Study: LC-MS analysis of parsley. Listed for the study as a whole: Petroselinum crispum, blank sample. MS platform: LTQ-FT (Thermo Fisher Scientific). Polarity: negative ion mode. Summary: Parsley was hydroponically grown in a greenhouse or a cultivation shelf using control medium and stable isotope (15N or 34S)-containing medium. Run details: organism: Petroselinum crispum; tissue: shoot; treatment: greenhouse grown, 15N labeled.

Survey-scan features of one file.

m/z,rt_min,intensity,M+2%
831.293,46.47,4.3e4,-
565.230,46.47,4.3e4,-
609.219,46.47,4.1e4,-
769.256,46.47,4.1e4,-
871.194,46.47,4.1e4,-
1037.351,46.47,3.9e4,-
611.199,46.47,3.7e4,-
607.204,46.47,2.5e4,71
847.233,46.47,1.8e4,-
781.183,46.50,6.5e4,11
427.125,46.50,6.1e4,-
677.342,46.50,5.7e4,-
429.141,46.50,4.0e4,-
801.226,46.50,3.9e4,-
859.288,46.50,3.5e4,-
915.315,46.50,3.4e4,-
179.071,46.50,3.1e4,-
179.072,46.50,2.8e4,-
597.183,46.50,2.4e4,-
841.205,46.50,2.2e4,-
1229.358,46.50,1.9e4,-
565.193,46.50,1.8e4,-
1029.418,46.50,1.8e4,-
801.284,46.50,1.7e4,-
851.226,46.50,1.6e4,-
781.350,46.50,1.6e4,-
489.198,46.54,8.9e4,-
871.325,46.54,6.2e4,-
845.309,46.54,5.2e4,-
843.294,46.54,3.1e4,-
767.226,46.54,2.5e4,-
893.403,46.54,2.2e4,-
443.193,46.58,5.9e4,-
769.386,46.58,5.3e4,-
465.271,46.58,5.3e4,-
860.220,46.58,4.9e4,-
1142.296,46.58,2.7e4,-
581.620,46.58,2.7e4,-
615.193,46.58,1.6e4,-
881.236,46.61,3.4e4,-
526.228,46.61,2.8e4,-
480.470,46.61,1.9e4,-
552.538,46.61,1.8e4,-
1203.305,46.65,9.0e4,18
1157.803,46.65,3.6e4,-
767.371,46.65,3.6e4,-
697.266,46.65,3.5e4,-
1011.242,46.65,2.9e4,-
1025.314,46.65,2.0e4,-
695.250,46.65,1.9e4,-
633.240,46.65,1.9e4,-
1011.336,46.69,4.6e4,27
875.225,46.69,3.2e4,-
613.913,46.69,2.2e4,-
971.305,46.69,1.7e4,-
1172.306,46.73,3.3e4,-
727.173,46.73,3.1e4,-
1484.892,46.73,2.3e4,-
656.147,46.73,2.1e4,-
480.460,46.73,1.9e4,-
1469.382,46.73,1.7e4,-
1137.332,46.77,5.8e4,17
591.266,46.77,5.4e4,-
657.143,46.77,2.1e4,-
1005.252,46.80,6.5e4,19
581.588,46.80,2.7e4,-
1199.347,46.80,2.6e4,-
703.282,46.80,2.4e4,-
1187.369,46.80,2.3e4,-
1107.320,46.80,2.1e4,-
480.442,46.80,1.7e4,-
697.365,46.84,8.7e4,-
367.104,46.84,7.5e4,-
549.220,46.84,5.4e4,-
325.093,46.84,5.2e4,15
655.255,46.84,2.4e4,-
480.449,46.84,1.8e4,-
1013.315,46.84,1.7e4,-
1033.283,46.87,7.1e4,13
605.188,46.87,4.9e4,-
939.278,46.87,4.3e4,-
897.267,46.87,3.7e4,22
901.205,46.87,2.6e4,-
931.216,46.87,2.0e4,-
1135.280,46.91,3.9e4,-
581.598,46.91,2.7e4,-
1229.285,46.94,7.4e4,23
1331.279,46.94,3.6e4,-
931.441,46.94,3.3e4,-
1093.268,46.94,2.1e4,-
651.157,46.98,4.9e4,-
962.216,46.98,2.4e4,-
933.267,46.98,2.0e4,-
1208.298,46.98,2.0e4,-
767.205,46.98,1.9e4,-
911.218,46.98,1.8e4,-
929.293,46.98,1.8e4,-
487.182,47.01,4.0e4,-
721.369,47.01,3.8e4,-
637.245,47.01,2.4e4,-
1259.798,47.01,2.4e4,-
325.130,47.01,1.9e4,-
736.706,47.01,1.9e4,-
480.465,47.01,1.8e4,-
1105.031,47.01,1.7e4,-
1081.341,47.01,1.6e4,-
963.278,47.05,8.7e4,15
1083.357,47.05,6.8e4,-
1289.304,47.05,6.7e4,28
1223.301,47.05,3.6e4,-
465.271,47.05,2.5e4,-
1059.430,47.09,1.8e4,-
299.056,47.12,6.1e4,-
641.163,47.12,3.9e4,-
656.147,47.12,2.7e4,-
629.128,47.12,2.5e4,37
613.918,47.12,2.4e4,-
727.172,47.12,2.3e4,-
1381.272,47.12,2.0e4,-
1172.307,47.12,1.6e4,-
785.214,47.12,1.6e4,-
841.407,47.16,7.0e4,-
1484.389,47.16,6.7e4,-
657.143,47.16,2.6e4,-
650.029,47.16,2.6e4,-
552.527,47.16,1.8e4,-
1187.813,47.16,1.7e4,-
565.323,47.20,6.4e4,-
1262.310,47.20,2.9e4,20
519.318,47.20,2.8e4,-
593.133,47.20,2.7e4,-
1469.384,47.20,2.6e4,-
617.245,47.20,2.3e4,-
507.282,47.20,1.8e4,-
650.008,47.24,2.3e4,-
607.334,47.24,2.0e4,-
987.336,47.24,1.6e4,-
623.256,47.28,3.2e4,-
371.171,47.28,3.0e4,-
621.240,47.28,2.7e4,-
1067.363,47.28,1.8e4,-
903.256,47.28,1.8e4,-
633.182,47.31,4.1e4,-
1051.367,47.31,2.6e4,-
521.334,47.31,2.3e4,-
575.235,47.31,2.1e4,-
650.054,47.31,1.9e4,-
581.631,47.31,1.9e4,-
624.165,47.31,1.9e4,-
415.161,47.31,1.9e4,-
1041.251,47.31,1.7e4,-
1073.373,47.34,8.9e4,15
1085.372,47.34,6.1e4,16
783.366,47.34,3.7e4,-
767.371,47.34,3.2e4,-
567.339,47.34,2.9e4,-
1127.253,47.34,2.8e4,-
447.094,47.34,1.9e4,-
839.153,47.34,1.8e4,-
697.162,47.34,1.6e4,-
895.382,47.34,1.6e4,-
899.413,47.38,9.0e4,-
417.213,47.38,4.7e4,-
855.388,47.38,4.4e4,-
927.408,47.38,4.2e4,-
547.280,47.38,3.0e4,-
971.435,47.38,2.6e4,-
1043.361,47.38,2.2e4,-
533.094,47.43,6.1e4,-
623.162,47.43,5.6e4,-
835.361,47.43,4.8e4,-
1055.362,47.43,2.4e4,-
581.620,47.43,2.4e4,-
791.277,47.43,2.0e4,-
885.398,47.43,1.8e4,-
627.229,47.43,1.7e4,-
690.670,47.43,1.6e4,-
489.104,47.46,6.3e4,-
837.377,47.46,3.2e4,-
801.413,47.46,3.2e4,-
877.408,47.46,2.8e4,-
781.183,47.46,2.7e4,-
473.203,47.46,1.8e4,-
983.435,47.46,1.7e4,-
1049.243,47.50,5.6e4,20
519.209,47.50,3.6e4,-
1129.362,47.50,2.4e4,-
641.209,47.50,2.1e4,-
526.224,47.50,2.1e4,-
613.926,47.50,1.8e4,-
1183.243,47.50,1.8e4,-
690.659,47.50,1.6e4,-
1141.363,47.53,6.8e4,23
1123.352,47.53,2.5e4,-
475.125,47.53,2.0e4,-
765.395,47.53,1.8e4,-
909.398,47.53,1.7e4,-
1299.792,47.57,7.5e4,-
690.640,47.57,2.1e4,-
1125.274,47.57,2.1e4,-
480.452,47.57,2.0e4,-
1256.291,47.57,2.0e4,-
593.282,47.57,2.0e4,-
459.224,47.57,1.7e4,-
431.135,47.57,1.6e4,-
1107.357,47.61,6.3e4,20
699.344,47.61,5.9e4,-
974.216,47.61,4.8e4,-
1299.228,47.61,3.8e4,30
650.011,47.61,2.5e4,-
991.258,47.61,2.0e4,-
613.901,47.61,2.0e4,-
1315.391,47.61,1.8e4,-
1315.284,47.61,1.6e4,102
665.239,47.64,4.2e4,12
373.187,47.64,4.0e4,-
1001.445,47.64,3.8e4,-
325.039,47.64,3.8e4,-
413.218,47.64,2.9e4,-
975.188,47.64,2.8e4,-
526.204,47.64,2.1e4,-
1381.229,47.64,2.0e4,-
245.082,47.64,2.0e4,-
823.230,47.64,1.7e4,-
547.276,47.64,1.6e4,-
599.256,47.68,3.6e4,-
781.350,47.68,3.0e4,-
649.998,47.68,2.0e4,-
526.192,47.68,1.8e4,-
981.326,47.68,1.7e4,-
487.146,47.72,5.3e4,-
1003.462,47.72,4.5e4,22
623.256,47.72,3.8e4,-
1099.221,47.72,2.7e4,-
791.241,47.72,2.0e4,-
679.355,47.72,1.9e4,-
801.261,47.72,1.6e4,-
591.266,47.76,6.6e4,-
477.104,47.76,6.1e4,-
441.177,47.76,2.1e4,-
677.267,47.76,1.7e4,-
569.355,47.79,3.8e4,-
531.282,47.79,3.5e4,-
575.272,47.79,2.8e4,-
531.173,47.79,2.3e4,-
821.251,47.83,3.6e4,12
1041.309,47.83,2.8e4,-
375.135,47.83,2.2e4,-
995.304,47.83,1.8e4,-
905.342,47.86,7.1e4,11
529.139,47.90,4.0e4,-
551.272,47.90,2.8e4,-
995.247,47.94,2.8e4,18
415.161,47.98,8.5e4,-
661.271,47.98,2.7e4,-
595.225,47.98,1.9e4,-
1279.373,47.98,1.7e4,-
417.177,48.01,7.2e4,-
853.372,48.01,5.0e4,-
887.319,48.01,3.4e4,-
979.310,48.01,3.3e4,29
829.314,48.01,3.1e4,-
479.214,48.01,3.1e4,-
549.183,48.01,3.1e4,-
671.256,48.01,3.0e4,-
903.257,48.01,2.5e4,-
845.252,48.01,1.9e4,25
505.193,48.01,1.6e4,-
680.274,48.01,1.6e4,-
491.214,48.04,9.0e4,-
591.306,48.04,8.3e4,-
445.208,48.04,4.9e4,-
861.377,48.04,4.0e4,-
899.319,48.04,2.8e4,-
369.156,48.04,2.5e4,-
1111.258,48.04,2.1e4,-
785.345,48.04,2.0e4,-
849.286,48.04,2.0e4,-
1019.340,48.04,1.8e4,-
523.183,48.08,9.3e4,-
679.152,48.08,7.2e4,-
883.382,48.08,5.6e4,-
669.240,48.08,4.5e4,-
635.162,48.08,4.0e4,-
373.187,48.08,3.5e4,-
833.347,48.08,3.2e4,-
721.126,48.11,6.7e4,-
519.209,48.11,5.9e4,-
559.168,48.11,5.7e4,-
681.370,48.11,5.7e4,-
927.409,48.11,4.8e4,-
1095.357,48.11,3.9e4,35
865.696,48.11,2.5e4,-
605.135,48.15,6.0e4,-
545.131,48.15,4.5e4,-
1063.295,48.15,4.3e4,-
1190.270,48.15,3.1e4,-
1123.352,48.15,2.9e4,-
1329.297,48.15,2.9e4,-
931.216,48.15,2.2e4,-
1257.295,48.15,2.2e4,-
991.258,48.15,2.1e4,-
829.206,48.15,1.7e4,-
1173.333,48.15,1.6e4,-
831.221,48.20,2.5e4,-
1115.347,48.20,2.2e4,-
687.251,48.20,1.8e4,-
581.619,48.24,5.5e4,-
526.228,48.24,5.3e4,-
1093.342,48.24,4.3e4,-
613.931,48.24,4.3e4,-
480.469,48.24,3.7e4,-
269.046,48.24,3.1e4,-
777.225,48.24,2.4e4,-
1300.734,48.28,2.8e4,-
480.443,48.32,1.8e4,-
650.128,48.35,6.5e4,-
581.603,48.35,6.2e4,-
526.216,48.35,5.8e4,-
613.916,48.35,4.4e4,-
690.649,48.35,4.0e4,-
736.697,48.35,3.7e4,-
480.460,48.35,3.7e4,-
552.526,48.35,3.5e4,-
442.023,48.35,3.0e4,-
409.281,48.35,2.4e4,-
789.307,48.35,1.9e4,-
381.056,48.35,1.8e4,-
1227.791,48.35,1.8e4,-
605.137,48.39,8.6e4,-
1255.302,48.39,5.3e4,-
1300.628,48.39,4.5e4,-
976.724,48.39,4.0e4,-
649.102,48.39,2.1e4,-
1301.207,48.43,5.4e4,-
526.227,48.43,5.4e4,-
650.047,48.43,5.3e4,-
736.716,48.43,3.5e4,-
552.538,48.43,3.2e4,-
1302.236,48.43,3.2e4,-
1105.054,48.43,2.8e4,-
442.029,48.43,2.6e4,-
409.289,48.43,2.3e4,-
920.888,48.43,2.2e4,-
789.336,48.43,2.2e4,-
1227.823,48.43,2.1e4,-
356.476,48.43,1.7e4,-
1299.126,48.43,1.7e4,-
581.595,48.47,5.8e4,-
526.209,48.47,5.3e4,-
613.909,48.47,4.4e4,-
480.453,48.47,4.1e4,-
736.686,48.47,4.1e4,-
552.520,48.47,3.8e4,-
850.024,48.47,3.2e4,-
442.017,48.47,2.4e4,-
409.276,48.47,2.1e4,-
259.866,48.47,1.8e4,-
581.626,48.51,5.3e4,-
480.477,48.51,3.7e4,-
974.178,48.51,2.5e4,-
1299.628,48.54,9.0e4,-
1256.305,48.54,2.8e4,-
920.858,48.54,2.0e4,-
1381.254,48.57,4.0e4,-
736.671,48.57,1.7e4,-
473.167,48.61,2.2e4,-
1300.967,48.61,1.9e4,-
443.193,48.65,2.5e4,-
736.649,48.65,2.3e4,-
1093.342,48.69,3.8e4,-
480.462,48.69,3.1e4,-
635.332,48.69,2.8e4,-
567.339,48.69,2.2e4,-
605.137,48.73,7.4e4,-
785.345,48.73,4.8e4,-
581.610,48.73,4.7e4,-
526.219,48.73,4.4e4,-
650.034,48.73,4.1e4,-
1381.274,48.73,3.9e4,-
613.920,48.73,3.4e4,-
690.659,48.73,3.2e4,-
736.701,48.73,3.0e4,-
1105.033,48.73,2.9e4,-
850.037,48.73,2.1e4,-
789.321,48.73,1.9e4,-
1111.256,48.73,1.7e4,-
649.101,48.73,1.6e4,-
502.305,48.73,1.6e4,-
269.046,48.78,3.2e4,-
1019.341,48.78,2.4e4,-
442.018,48.78,2.4e4,-
523.183,48.78,2.3e4,-
783.163,48.78,1.7e4,-
777.224,48.82,4.5e4,-
713.134,48.82,1.7e4,-
829.206,48.82,1.7e4,-
409.283,48.82,1.7e4,-
613.250,48.82,1.6e4,-
695.350,48.85,6.1e4,-
